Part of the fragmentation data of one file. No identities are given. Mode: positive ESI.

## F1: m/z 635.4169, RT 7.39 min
strong (>30%): 635.4174

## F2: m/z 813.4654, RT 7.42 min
strong (>30%): 813.4667

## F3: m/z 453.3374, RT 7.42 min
strong (>30%): 407.3335 453.3378

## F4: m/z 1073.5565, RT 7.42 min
strong (>30%): 1073.5573
weak (<5%): 1069.5607

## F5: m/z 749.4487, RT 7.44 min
strong (>30%): 749.4490

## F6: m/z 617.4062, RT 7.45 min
strong (>30%): 617.4067

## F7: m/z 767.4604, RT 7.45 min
strong (>30%): 767.4604

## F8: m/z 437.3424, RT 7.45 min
strong (>30%): 437.3427

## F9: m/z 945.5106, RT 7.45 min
strong (>30%): 945.5093

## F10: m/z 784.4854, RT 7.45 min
strong (>30%): 784.4804

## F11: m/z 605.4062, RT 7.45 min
strong (>30%): 605.4063

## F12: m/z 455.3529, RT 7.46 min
strong (>30%): 455.3529

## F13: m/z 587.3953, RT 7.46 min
strong (>30%): 587.3951

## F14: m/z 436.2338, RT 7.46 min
strong (>30%): 436.2341

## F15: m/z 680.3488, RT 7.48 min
strong (>30%): 680.3499

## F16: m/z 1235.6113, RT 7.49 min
strong (>30%): 1235.6106

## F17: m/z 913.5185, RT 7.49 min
strong (>30%): 913.5165

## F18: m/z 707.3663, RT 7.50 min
strong (>30%): 707.3665

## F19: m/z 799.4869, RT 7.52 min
strong (>30%): 799.4861

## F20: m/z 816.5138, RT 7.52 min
strong (>30%): 816.5123

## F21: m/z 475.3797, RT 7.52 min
strong (>30%): 475.3795

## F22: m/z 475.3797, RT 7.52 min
strong (>30%): 305.2504 439.3616 457.3734
medium (5-30%): 179.1454 475.3842

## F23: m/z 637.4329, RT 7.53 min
strong (>30%): 637.4329

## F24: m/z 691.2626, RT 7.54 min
strong (>30%): 691.2604

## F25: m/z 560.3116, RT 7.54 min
strong (>30%): 560.3109

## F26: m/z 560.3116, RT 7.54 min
strong (>30%): 560.3114

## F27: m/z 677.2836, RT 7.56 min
strong (>30%): 677.2859

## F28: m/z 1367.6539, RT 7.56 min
strong (>30%): 1367.6558

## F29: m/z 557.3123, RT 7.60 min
strong (>30%): 557.3134

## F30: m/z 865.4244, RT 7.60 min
strong (>30%): 865.4256

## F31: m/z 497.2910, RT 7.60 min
strong (>30%): 497.2924

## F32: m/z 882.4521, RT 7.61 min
strong (>30%): 882.4531

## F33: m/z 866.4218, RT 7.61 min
strong (>30%): 866.4175

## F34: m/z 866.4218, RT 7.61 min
strong (>30%): 866.4149
medium (5-30%): 481.2966 499.3073 788.3809 806.3939
weak (<5%): 111.0808 139.0753 145.0610 308.0932 315.1958 323.2020 341.2126 369.2073 387.2181 463.2853 659.3376 677.3486 731.3602 737.3695 791.3798 863.6893

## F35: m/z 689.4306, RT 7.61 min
strong (>30%): 423.3647 671.4288 689.4315

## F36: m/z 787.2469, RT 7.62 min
strong (>30%): 787.2470

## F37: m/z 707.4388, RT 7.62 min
strong (>30%): 423.3706 441.3812
medium (5-30%): 189.1652 671.4303 689.4422

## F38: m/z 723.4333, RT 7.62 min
strong (>30%): 723.4338

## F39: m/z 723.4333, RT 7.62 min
strong (>30%): 305.2492 439.3597 457.3692

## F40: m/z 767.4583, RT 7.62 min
strong (>30%): 767.4621

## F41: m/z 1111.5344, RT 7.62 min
strong (>30%): 1111.5345

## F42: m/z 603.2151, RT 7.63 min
strong (>30%): 603.2155

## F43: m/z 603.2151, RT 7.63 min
strong (>30%): 85.0284 147.0649 279.1101 309.1216 453.3390

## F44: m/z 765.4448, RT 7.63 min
strong (>30%): 765.4456

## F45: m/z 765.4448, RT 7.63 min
strong (>30%): 423.3256 453.3391 469.3280 597.3773 633.4049 765.4496

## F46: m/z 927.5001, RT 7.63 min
strong (>30%): 927.5017

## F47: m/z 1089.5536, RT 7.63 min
strong (>30%): 1089.5531

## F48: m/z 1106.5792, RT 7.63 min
strong (>30%): 1106.5789

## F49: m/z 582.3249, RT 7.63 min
strong (>30%): 582.3237

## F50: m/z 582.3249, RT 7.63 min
strong (>30%): 73.0286 582.3228

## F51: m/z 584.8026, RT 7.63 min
strong (>30%): 584.8016
